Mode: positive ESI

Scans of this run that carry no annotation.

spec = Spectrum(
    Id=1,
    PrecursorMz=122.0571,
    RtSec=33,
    mz_values=[107.0737, 116.0711, 122.0570],
    intensity_values=[10, 11, 100]
)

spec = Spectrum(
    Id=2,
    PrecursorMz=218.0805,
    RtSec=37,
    mz_values=[84.9607, 90.0516, 91.0485, 93.0563, 95.0593, 116.0541, 117.0469, 125.0601, 129.0623, 131.0715, 132.1028, 143.0750, 144.0804, 151.0613, 158.0591, 160.0957, 172.1332, 173.1345, 174.1348, 177.0778, 184.1094, 188.0684, 189.0675, 190.0806, 197.0110, 202.0469, 216.0890, 218.0793],
    intensity_values=[6, 6, 10, 7, 10, 7, 6, 6, 4, 7, 6, 5, 8, 6, 5, 5, 9, 4, 7, 4, 7, 5, 4, 6, 5, 6, 5, 100]
)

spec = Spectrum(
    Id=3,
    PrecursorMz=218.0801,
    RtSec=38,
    mz_values=[112.0817, 120.0808, 130.0640, 142.0638, 144.0662, 145.0728, 147.0373, 154.0491, 157.0844, 175.0646, 178.0250, 183.0906, 186.9893, 188.0700, 195.0119, 218.0814],
    intensity_values=[5, 7, 6, 8, 5, 9, 8, 7, 7, 6, 7, 9, 6, 15, 7, 100]
)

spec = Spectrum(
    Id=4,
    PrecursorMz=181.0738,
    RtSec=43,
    mz_values=[81.0339, 88.9536, 90.9475, 98.9738, 104.9506, 106.0635, 110.0655, 111.0708, 114.9835, 122.0603, 123.0427, 128.9379, 130.0869, 130.9253, 131.9735, 134.0512, 137.0630, 137.1009, 138.0662, 139.0641, 139.0850, 140.0794, 141.9412, 146.0290, 148.9724, 149.9830, 155.9758, 157.0285, 159.0308, 159.9699, 163.0178, 163.1398, 165.0846, 181.0733],
    intensity_values=[11, 10, 11, 6, 12, 10, 12, 6, 8, 18, 13, 9, 11, 10, 8, 10, 9, 10, 8, 9, 10, 9, 6, 10, 10, 8, 9, 9, 12, 20, 7, 18, 10, 100]
)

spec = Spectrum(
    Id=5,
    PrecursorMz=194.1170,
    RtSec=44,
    mz_values=[79.0516, 84.9381, 101.0590, 102.0510, 105.0687, 111.0540, 119.0737, 123.1028, 130.9646, 131.0477, 135.0406, 148.0760, 148.1101, 149.1300, 150.0901, 153.9785, 165.1353, 166.0310, 168.1015, 174.1360, 175.0625, 194.1187],
    intensity_values=[7, 5, 6, 5, 8, 6, 4, 5, 7, 8, 6, 5, 85, 6, 7, 3, 8, 5, 7, 8, 8, 100]
)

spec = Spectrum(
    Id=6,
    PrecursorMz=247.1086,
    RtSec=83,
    mz_values=[107.0476, 123.0375, 130.0658, 134.9971, 144.0431, 145.0731, 151.0767, 154.0618, 156.0810, 169.0867, 173.1256, 174.0895, 175.0632, 175.0943, 180.9220, 185.1150, 202.0849, 204.1003, 204.9847, 212.1350, 217.1275, 227.0646, 229.0885, 229.1351, 230.0767, 230.1448, 231.0897, 233.0949, 237.1113, 245.0304, 245.1381, 245.1656, 247.1093],
    intensity_values=[11, 12, 12, 10, 12, 13, 9, 13, 100, 12, 10, 42, 12, 9, 10, 24, 19, 24, 11, 12, 11, 13, 24, 24, 55, 10, 23, 9, 11, 12, 11, 12, 69]
)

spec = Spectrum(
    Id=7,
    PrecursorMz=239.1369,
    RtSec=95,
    mz_values=[84.0802, 119.0892, 122.0978, 129.0538, 134.0579, 144.9677, 150.1234, 152.0720, 154.0724, 157.0982, 173.9775, 179.1174, 180.0555, 181.0841, 198.0416, 203.0291, 205.0812, 210.0762, 215.1452, 220.0955, 221.0771, 222.0777, 223.0882, 228.0414, 229.2790, 239.1386],
    intensity_values=[5, 5, 6, 4, 12, 5, 3, 23, 4, 4, 5, 4, 5, 5, 5, 3, 5, 5, 6, 5, 6, 7, 4, 3, 3, 100]
)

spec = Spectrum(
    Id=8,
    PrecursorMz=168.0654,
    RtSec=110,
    mz_values=[84.0421, 84.9639, 108.0448, 121.0590, 123.0281, 123.0922, 125.9908, 131.0867, 133.0852, 135.0587, 141.9596, 143.0369, 143.9953, 151.0382, 160.0964, 168.0670],
    intensity_values=[14, 15, 8, 7, 9, 15, 8, 8, 5, 8, 6, 7, 10, 5, 9, 100]
)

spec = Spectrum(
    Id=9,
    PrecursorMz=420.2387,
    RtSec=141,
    mz_values=[86.0982, 95.0866, 115.0928, 116.0504, 134.0594, 135.0593, 148.0200, 149.1323, 150.0517, 150.0748, 164.0743, 165.0187, 167.0872, 175.1095, 177.0542, 189.1303, 197.0907, 197.1211, 199.1347, 212.0749, 226.0986, 229.0688, 233.1271, 233.1520, 235.0820, 251.1639, 269.1724, 270.1756, 277.1526, 308.0625, 314.1243, 315.1332, 360.8594, 380.2274, 383.1609, 418.1931],
    intensity_values=[13, 10, 6, 6, 30, 7, 8, 9, 14, 7, 8, 7, 9, 6, 10, 8, 6, 7, 6, 9, 7, 7, 8, 9, 9, 19, 100, 10, 7, 11, 7, 7, 9, 10, 6, 31]
)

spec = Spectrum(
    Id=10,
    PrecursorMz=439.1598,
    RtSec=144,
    mz_values=[107.0472, 111.0468, 112.0358, 133.0624, 136.0742, 148.0799, 151.0397, 163.0376, 164.0706, 165.0159, 177.0546, 179.0732, 180.0750, 181.0526, 189.0639, 204.1312, 205.0454, 218.1158, 223.0885, 229.0542, 235.0685, 271.0939, 289.0703, 295.0935, 301.0999, 325.0991, 326.1115, 412.6942, 413.1914, 422.1558, 429.2475, 436.1587, 436.1953, 437.1602, 437.2228, 439.1616],
    intensity_values=[26, 11, 11, 100, 12, 11, 21, 32, 12, 13, 20, 13, 13, 28, 17, 16, 44, 21, 13, 15, 14, 28, 12, 13, 12, 23, 11, 18, 23, 20, 13, 12, 13, 22, 22, 17]
)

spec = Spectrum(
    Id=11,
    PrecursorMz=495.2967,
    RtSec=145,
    mz_values=[84.0818, 86.0947, 107.0412, 109.0493, 112.1107, 127.0957, 131.0537, 136.0816, 148.0517, 184.0719, 187.1072, 187.1391, 195.1323, 198.0931, 219.0745, 219.1527, 222.1079, 225.0896, 226.0604, 258.0746, 258.1357, 271.0993, 294.0648, 332.1789, 340.0838, 361.0930, 367.1458, 466.2917, 474.1709, 477.1724, 477.2334, 478.2797, 482.2582, 493.1962, 493.3015, 495.2968],
    intensity_values=[17, 15, 8, 9, 14, 10, 8, 17, 10, 12, 11, 10, 8, 15, 9, 9, 10, 37, 11, 8, 9, 9, 9, 10, 9, 9, 9, 8, 9, 9, 11, 19, 8, 13, 9, 100]
)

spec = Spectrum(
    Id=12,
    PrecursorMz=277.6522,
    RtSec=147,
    mz_values=[84.0798, 98.0584, 115.0870, 118.0613, 118.0833, 120.0796, 131.1327, 146.0592, 149.0793, 163.0877, 165.0853, 166.0839, 177.0968, 185.1265, 200.1061, 217.1428, 227.1517, 231.1169, 232.1004, 232.1229, 247.1347, 255.1431, 258.1592, 259.1123, 260.1464, 261.1156, 265.0731, 267.1370, 274.1530, 276.1261],
    intensity_values=[67, 71, 33, 34, 27, 70, 35, 100, 34, 27, 28, 64, 26, 29, 34, 74, 28, 51, 26, 33, 40, 29, 28, 33, 47, 36, 41, 32, 57, 30]
)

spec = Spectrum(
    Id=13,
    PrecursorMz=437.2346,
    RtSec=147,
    mz_values=[86.0961, 98.0234, 103.0520, 110.0770, 111.0270, 117.0692, 123.1029, 134.0997, 146.0597, 146.0998, 165.1185, 175.1288, 188.0941, 191.1447, 201.1441, 207.1065, 212.0760, 217.1443, 218.1134, 223.0719, 241.1279, 250.1105, 265.1116, 279.1438, 299.0589, 305.0958, 338.6591, 379.1624, 391.1611, 392.1855, 413.6847, 434.1833, 434.2782, 435.1450, 435.2111, 437.2339],
    intensity_values=[32, 10, 9, 17, 9, 10, 10, 26, 11, 10, 12, 9, 14, 10, 10, 12, 13, 9, 14, 11, 12, 12, 9, 12, 12, 12, 10, 10, 14, 12, 10, 11, 12, 10, 21, 100]
)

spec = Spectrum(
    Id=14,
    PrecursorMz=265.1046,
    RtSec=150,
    mz_values=[86.0979, 99.0429, 103.0424, 111.0770, 113.0724, 115.0511, 116.0668, 123.0382, 130.0493, 134.0188, 134.0695, 137.1030, 147.0863, 152.0694, 162.0350, 162.0896, 168.0801, 178.1215, 184.1039, 187.1105, 189.1301, 195.0880, 201.0964, 202.0837, 207.0615, 208.1396, 218.1157, 223.0649, 233.1034, 246.0654, 246.0902, 247.0727, 247.0940, 251.0837, 251.1698, 265.1023],
    intensity_values=[6, 5, 7, 6, 5, 7, 7, 5, 5, 5, 4, 6, 10, 8, 4, 6, 4, 5, 5, 6, 5, 6, 8, 4, 5, 5, 4, 6, 9, 5, 9, 11, 6, 6, 5, 100]
)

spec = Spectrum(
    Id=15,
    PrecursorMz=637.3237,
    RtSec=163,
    mz_values=[136.0748, 164.0720, 183.0956, 195.0937, 196.0999, 197.1062, 198.1111, 208.1013, 209.1057, 210.1149, 211.1227, 223.1226, 224.1264, 225.1378, 226.1450, 239.1546, 257.1283, 269.1291, 270.1342, 271.1460, 272.1446, 283.1491, 284.1515, 285.1593, 286.1613, 299.1761, 329.1540, 343.1659, 344.1730, 345.1759, 346.1716, 469.2590, 470.2571, 512.2405, 633.8400, 637.3250],
    intensity_values=[3, 4, 2, 2, 5, 7, 2, 3, 5, 6, 10, 7, 5, 10, 4, 3, 2, 15, 7, 13, 3, 3, 12, 18, 4, 4, 5, 73, 100, 21, 3, 5, 3, 4, 5, 57]
)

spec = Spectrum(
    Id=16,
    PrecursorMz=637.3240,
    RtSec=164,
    mz_values=[83.0854, 126.0957, 180.0997, 182.0802, 196.0979, 197.1087, 198.1136, 209.1035, 210.1120, 211.1239, 222.1236, 223.1138, 224.1266, 225.1371, 229.1331, 243.1585, 265.1297, 265.1522, 269.1271, 270.1346, 271.1418, 272.1508, 283.1468, 284.1486, 285.1580, 300.1909, 343.1652, 344.1712, 345.1736, 346.1773, 361.1819, 469.2653, 512.2353, 513.2281, 635.2901, 637.3245],
    intensity_values=[3, 4, 7, 4, 10, 12, 6, 6, 8, 9, 3, 3, 5, 4, 3, 4, 3, 4, 11, 6, 11, 4, 5, 4, 13, 3, 67, 100, 15, 4, 3, 7, 8, 3, 6, 93]
)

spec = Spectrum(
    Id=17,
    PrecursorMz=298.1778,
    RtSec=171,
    mz_values=[81.0746, 83.0846, 124.0750, 126.0921, 127.0949, 166.0855, 167.0891, 168.0835, 172.1154, 178.0858, 195.0896, 196.0980, 197.1023, 198.0934, 198.1189, 208.9836, 209.1138, 210.1157, 211.1263, 212.1244, 213.1377, 223.1217, 225.0527, 225.1404, 226.1474, 227.1488, 267.1215, 268.0767, 268.1648, 269.1270, 271.1311, 272.1482, 272.2579, 273.1499, 285.1644, 286.1574],
    intensity_values=[9, 56, 11, 100, 15, 39, 10, 15, 8, 7, 8, 12, 11, 8, 18, 7, 17, 17, 38, 7, 16, 10, 8, 13, 18, 18, 8, 7, 13, 8, 10, 11, 12, 8, 24, 12]
)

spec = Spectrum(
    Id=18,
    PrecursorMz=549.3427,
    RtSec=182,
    mz_values=[136.0770, 164.0685, 182.0836, 183.0918, 195.0925, 196.0991, 197.1076, 198.1124, 209.1070, 210.1147, 211.1194, 212.1274, 223.1248, 224.1329, 225.1381, 226.1454, 227.1557, 237.1371, 239.1517, 240.1623, 241.1701, 269.1266, 271.1437, 272.1512, 284.1504, 285.1612, 299.1753, 300.1831, 301.1877, 302.1945, 423.2509, 424.2591, 425.2664, 426.2737, 547.3263, 549.3431],
    intensity_values=[3, 2, 2, 2, 4, 2, 6, 2, 3, 3, 4, 2, 2, 2, 13, 5, 5, 2, 3, 2, 4, 3, 4, 2, 2, 3, 42, 40, 15, 2, 2, 9, 11, 6, 7, 100]
)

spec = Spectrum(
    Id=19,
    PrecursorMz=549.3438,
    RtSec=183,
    mz_values=[136.0740, 136.1110, 164.0690, 195.0915, 196.0986, 197.1059, 198.1141, 209.1074, 210.1123, 211.1218, 212.1277, 223.1256, 224.1298, 225.1381, 226.1443, 227.1512, 239.1534, 240.1599, 241.1687, 269.1284, 270.1343, 271.1431, 272.1447, 281.1618, 283.1438, 284.1494, 285.1590, 286.1667, 299.1749, 300.1821, 301.1858, 424.2598, 425.2668, 426.2719, 547.3292, 549.3436],
    intensity_values=[2, 1, 2, 3, 2, 4, 2, 3, 2, 4, 2, 1, 2, 12, 4, 3, 3, 3, 3, 2, 1, 3, 1, 1, 1, 1, 3, 1, 45, 48, 10, 6, 13, 3, 2, 100]
)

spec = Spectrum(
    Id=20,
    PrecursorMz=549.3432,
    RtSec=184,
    mz_values=[122.0958, 136.0765, 136.1131, 164.0697, 195.0918, 196.0986, 197.1047, 198.1111, 209.1060, 210.1243, 211.1226, 212.1271, 223.1260, 224.1302, 225.1379, 226.1456, 227.1499, 239.1528, 240.1618, 241.1710, 255.1837, 269.1257, 270.1336, 271.1432, 284.1507, 285.1598, 299.1754, 300.1820, 301.1890, 302.1945, 424.2599, 425.2669, 426.2683, 546.1837, 547.3236, 549.3433],
    intensity_values=[1, 1, 1, 1, 2, 1, 1, 2, 1, 1, 3, 1, 1, 1, 7, 2, 2, 2, 1, 2, 1, 1, 1, 3, 1, 1, 27, 33, 5, 1, 5, 11, 3, 1, 2, 100]
)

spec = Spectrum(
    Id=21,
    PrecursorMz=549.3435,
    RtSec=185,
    mz_values=[122.0942, 126.0894, 136.0779, 166.0832, 195.0908, 196.1028, 197.1080, 209.1049, 210.1238, 211.1226, 225.1386, 226.1454, 227.1557, 228.1642, 239.1524, 240.1657, 241.1650, 271.1380, 272.1500, 284.1532, 285.1593, 293.1852, 299.1751, 300.1813, 301.1876, 302.1891, 424.2624, 425.2671, 426.2754, 427.2816, 546.3461, 547.2175, 547.2601, 547.3323, 547.3579, 549.3432],
    intensity_values=[4, 3, 3, 3, 5, 2, 4, 2, 2, 3, 11, 6, 5, 2, 4, 2, 3, 4, 2, 2, 5, 2, 27, 40, 20, 3, 6, 15, 10, 3, 2, 2, 2, 6, 5, 100]
)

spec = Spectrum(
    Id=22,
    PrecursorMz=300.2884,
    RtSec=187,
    mz_values=[84.0853, 119.0847, 130.0611, 143.0848, 184.1178, 191.1782, 193.0466, 194.0317, 197.0451, 198.0159, 209.1167, 213.0697, 221.0274, 237.1822, 254.1582, 255.1036, 259.0233, 265.1457, 273.1542, 283.1270, 300.2896],
    intensity_values=[7, 6, 5, 7, 10, 10, 7, 6, 4, 6, 5, 4, 7, 6, 7, 4, 7, 12, 8, 7, 100]
)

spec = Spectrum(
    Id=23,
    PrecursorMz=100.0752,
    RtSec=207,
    mz_values=[82.0664, 87.0031, 90.9457, 100.0759],
    intensity_values=[14, 13, 9, 100]
)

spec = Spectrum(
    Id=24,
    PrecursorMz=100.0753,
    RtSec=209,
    mz_values=[97.0322, 100.0749],
    intensity_values=[10, 100]
)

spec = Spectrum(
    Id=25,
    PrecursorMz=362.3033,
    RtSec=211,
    mz_values=[91.0545, 163.0340, 168.1035, 178.1655, 187.1161, 196.0949, 199.1462, 215.1854, 226.0842, 254.9395, 255.1383, 261.2325, 269.1107, 270.2418, 291.1322, 307.1585, 324.2489, 360.2773, 362.3085],
    intensity_values=[10, 6, 8, 5, 10, 7, 10, 6, 10, 6, 7, 11, 6, 11, 6, 9, 6, 7, 100]
)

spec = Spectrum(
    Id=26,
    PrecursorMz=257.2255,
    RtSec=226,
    mz_values=[83.0888, 90.9485, 95.0888, 97.0642, 98.9739, 111.1052, 115.0506, 121.1004, 131.9720, 136.1142, 147.1131, 148.0394, 148.1191, 149.1337, 156.1474, 161.1268, 167.0254, 167.0733, 172.9884, 173.9826, 178.1116, 183.0636, 209.9792, 212.1681, 212.2324, 215.9975, 216.0551, 219.0325, 223.0608, 224.1248, 227.1523, 229.0392, 230.0870, 244.1320, 252.0581, 257.2283],
    intensity_values=[10, 5, 10, 12, 10, 6, 8, 14, 6, 11, 8, 8, 5, 12, 5, 6, 5, 8, 7, 6, 7, 6, 13, 6, 8, 7, 6, 6, 8, 15, 12, 9, 9, 7, 6, 100]
)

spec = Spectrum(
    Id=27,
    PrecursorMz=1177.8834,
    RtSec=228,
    mz_values=[133.1003, 145.1003, 147.1166, 149.1323, 161.1316, 163.1475, 175.1446, 181.1208, 189.1626, 195.1374, 201.1624, 209.1522, 215.1785, 223.1695, 229.1917, 243.2089, 249.1818, 261.1820, 263.2000, 275.2005, 321.2535, 339.2687, 357.2787, 358.2816, 359.2821, 375.2891, 376.2923, 749.5725, 750.5805, 751.5845, 785.6014],
    intensity_values=[2, 1, 1, 2, 2, 2, 2, 3, 2, 2, 3, 1, 4, 2, 2, 3, 1, 3, 1, 2, 2, 6, 100, 26, 3, 36, 8, 11, 4, 2, 1]
)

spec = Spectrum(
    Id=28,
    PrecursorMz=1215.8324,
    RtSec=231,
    mz_values=[393.2109, 395.2236, 396.2282, 411.2215, 412.2225, 413.2342, 414.2395, 415.2389, 429.2331, 430.2335, 431.2460, 432.2496, 435.2407, 437.2647, 447.2408, 448.2430, 449.2567, 450.2584, 465.2534, 466.2577, 467.2645, 468.2649, 488.2593, 805.5242, 806.5274, 819.5063, 820.5121, 821.5239, 822.5287, 823.5367, 824.5426, 825.5358, 826.5196, 827.5438, 1070.8917, 1213.8254],
    intensity_values=[4, 12, 3, 22, 10, 53, 12, 4, 39, 14, 41, 14, 6, 3, 79, 29, 29, 10, 65, 15, 12, 7, 3, 15, 5, 17, 18, 84, 46, 100, 42, 14, 4, 4, 3, 7]
)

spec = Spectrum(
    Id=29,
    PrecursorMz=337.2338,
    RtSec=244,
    mz_values=[127.0751, 147.0396, 148.1205, 149.0914, 194.0341, 194.0783, 237.0864, 248.9736, 291.1164, 299.2221, 305.1082, 331.1349, 335.2242, 337.2324],
    intensity_values=[8, 7, 9, 6, 11, 8, 7, 7, 7, 9, 8, 4, 19, 100]
)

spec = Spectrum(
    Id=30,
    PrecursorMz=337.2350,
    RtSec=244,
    mz_values=[107.0846, 115.9993, 137.0393, 145.0968, 165.0581, 193.1595, 231.0571, 242.0211, 251.1192, 252.1786, 256.1680, 258.0791, 281.0995, 299.2361, 335.2332, 337.2326],
    intensity_values=[9, 8, 10, 12, 13, 14, 12, 11, 7, 10, 13, 10, 8, 7, 18, 100]
)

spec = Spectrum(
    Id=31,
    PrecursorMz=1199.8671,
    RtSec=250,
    mz_values=[357.2786, 415.2819, 416.2855, 417.2879, 433.2927, 434.2936, 608.4214, 807.5755, 808.5786, 809.5844],
    intensity_values=[1, 100, 25, 2, 14, 4, 1, 29, 13, 2]
)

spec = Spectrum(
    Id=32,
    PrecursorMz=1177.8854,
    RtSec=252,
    mz_values=[133.1005, 135.1164, 147.1160, 149.1311, 161.1325, 163.1473, 175.1474, 181.1212, 187.1471, 189.1629, 195.1380, 201.1632, 207.1375, 215.1791, 221.1534, 229.1946, 235.1693, 243.2109, 247.1695, 261.1845, 275.1995, 321.2576, 339.2684, 340.2717, 355.2629, 357.2790, 358.2820, 359.2852, 375.2887, 376.2934, 767.5804, 768.5879, 783.5791, 785.5933, 786.5969, 787.6001],
    intensity_values=[1, 2, 2, 2, 2, 2, 3, 1, 1, 2, 3, 2, 1, 4, 2, 2, 1, 3, 3, 2, 2, 3, 8, 2, 2, 100, 24, 3, 8, 2, 3, 1, 1, 35, 17, 4]
)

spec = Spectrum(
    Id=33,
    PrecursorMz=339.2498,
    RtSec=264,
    mz_values=[83.0867, 107.0856, 128.0611, 136.9285, 149.1311, 165.0122, 170.9629, 185.1383, 193.0912, 204.0620, 251.1339, 254.0732, 285.1749, 294.1331, 295.1876, 299.1143, 305.0778, 305.2839, 318.6939, 320.1432, 320.1751, 335.0787, 337.0504, 337.0959, 337.1758, 337.2431, 339.2524],
    intensity_values=[7, 11, 11, 7, 7, 7, 7, 6, 4, 7, 5, 6, 9, 8, 9, 6, 12, 7, 15, 5, 7, 6, 5, 7, 10, 6, 100]
)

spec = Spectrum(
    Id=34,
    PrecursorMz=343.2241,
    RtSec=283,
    mz_values=[113.0563, 121.1081, 123.0425, 140.1190, 161.1290, 167.0378, 168.9539, 172.9555, 175.0289, 188.8749, 224.1359, 227.1747, 251.1064, 263.0653, 339.9582, 340.2103, 341.1657, 343.2240],
    intensity_values=[9, 7, 7, 8, 6, 6, 5, 6, 5, 4, 6, 5, 4, 4, 4, 5, 5, 100]
)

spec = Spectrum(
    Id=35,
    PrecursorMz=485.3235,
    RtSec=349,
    mz_values=[79.0530, 97.0647, 123.0774, 147.1181, 187.0635, 207.0966, 210.0895, 248.9202, 251.1587, 255.1238, 261.1261, 268.9388, 291.0875, 299.0564, 308.1446, 309.1635, 358.2658, 362.2560, 373.1470, 376.2047, 395.2173, 397.2296, 397.2654, 398.2804, 413.2346, 482.3204, 482.3738, 483.3445, 485.3283],
    intensity_values=[5, 5, 4, 3, 4, 5, 3, 4, 3, 4, 6, 2, 4, 4, 3, 4, 4, 3, 2, 4, 4, 5, 14, 2, 5, 5, 5, 4, 100]
)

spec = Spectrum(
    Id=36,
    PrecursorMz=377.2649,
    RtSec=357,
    mz_values=[84.0797, 123.1102, 153.0903, 170.8577, 176.0267, 195.9695, 197.1199, 251.1225, 297.9942, 330.1206, 335.1913, 337.1931, 345.1725, 357.1468, 357.1992, 361.1962, 375.2535, 375.3084, 377.2655],
    intensity_values=[7, 3, 6, 7, 5, 4, 5, 4, 5, 4, 4, 4, 5, 4, 5, 4, 7, 4, 100]
)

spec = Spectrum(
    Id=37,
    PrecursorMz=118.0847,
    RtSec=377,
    mz_values=[74.9358, 76.9318, 86.9445, 104.0667, 112.9534, 118.0861],
    intensity_values=[4, 15, 3, 7, 5, 100]
)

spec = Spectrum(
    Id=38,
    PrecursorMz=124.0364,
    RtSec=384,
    mz_values=[83.0596, 89.0002, 124.0365],
    intensity_values=[13, 16, 100]
)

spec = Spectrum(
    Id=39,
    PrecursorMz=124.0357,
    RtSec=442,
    mz_values=[112.0379, 124.0357],
    intensity_values=[8, 100]
)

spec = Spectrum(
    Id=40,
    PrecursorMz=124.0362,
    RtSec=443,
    mz_values=[88.5025, 124.0339],
    intensity_values=[100, 100]
)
